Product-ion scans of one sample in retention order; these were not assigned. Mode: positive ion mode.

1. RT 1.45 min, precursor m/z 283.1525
283.1518  1000; 140.0710  221; 89.0598  154; 99.0441  94; 93.0701  91; 239.1487  87; 123.0807  87; 101.0597  83; 109.0649  78; 181.0865  77; 265.1416  77; 165.0916  72; 189.0927  70; 114.1488  68; 98.0689  67; 91.8913  63; 84.0808  61

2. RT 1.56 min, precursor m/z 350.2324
350.2329  1000; 90.9768  102; 321.7099  59; 303.1900  58; 140.1451  48

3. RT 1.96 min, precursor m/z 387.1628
387.1626  1000; 86.0966  83; 84.0810  60; 317.9308  60; 116.0707  59; 354.7306  54; 367.1974  48; 320.9073  47; 183.8169  44; 118.0922  43; 193.1483  42; 109.9885  42; 81.9806  39; 55.0184  36

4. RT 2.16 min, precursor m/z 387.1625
387.1633  1000; 116.0707  222; 86.0966  203; 70.0655  137; 87.0441  134; 89.0598  122; 84.0810  116; 72.0811  105; 84.0446  103; 284.1140  84; 91.8918  74; 264.2121  72; 133.0860  67; 132.1017  61; 123.1572  60; 84.0069  58; 241.1213  58; 80.9675  56; 127.0023  56

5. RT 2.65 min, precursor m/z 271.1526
271.1536  1000; 99.0442  509; 219.1022  446; 237.1123  409; 127.0755  404; 125.0964  394; 193.1228  374; 135.0806  347; 235.1332  331; 217.1227  329; 237.1490  313; 109.0651  309; 84.9599  284; 147.1171  260; 159.0808  256; 253.1438  254; 255.1226  254; 248.9009  247; 133.1017  243; 195.1021  243; 167.1068  233; 123.0807  224

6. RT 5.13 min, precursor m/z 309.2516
309.2516  1000; 254.8708  109; 57.0703  94; 293.2130  85; 109.1014  78; 263.0939  71; 208.0370  70; 111.0806  69; 121.1011  67; 263.8796  66; 153.0911  64; 95.9410  63; 83.0858  60; 91.8907  58; 123.0417  57; 266.9393  56; 112.8854  54

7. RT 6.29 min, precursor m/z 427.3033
427.3036  1000; 90.9768  120; 324.3260  107; 420.9776  71; 191.1071  71; 151.0752  67; 343.2221  67; 177.0913  66; 79.9037  65; 89.0597  65; 311.8770  61; 381.2623  60; 173.1111  53; 74.0684  49; 78.9505  45

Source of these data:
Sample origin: Homo sapiens
Acquired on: Q Exactive
Study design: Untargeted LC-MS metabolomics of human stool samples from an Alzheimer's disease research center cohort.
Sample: material: stool
Project: U19 Stanford ADRC Samples
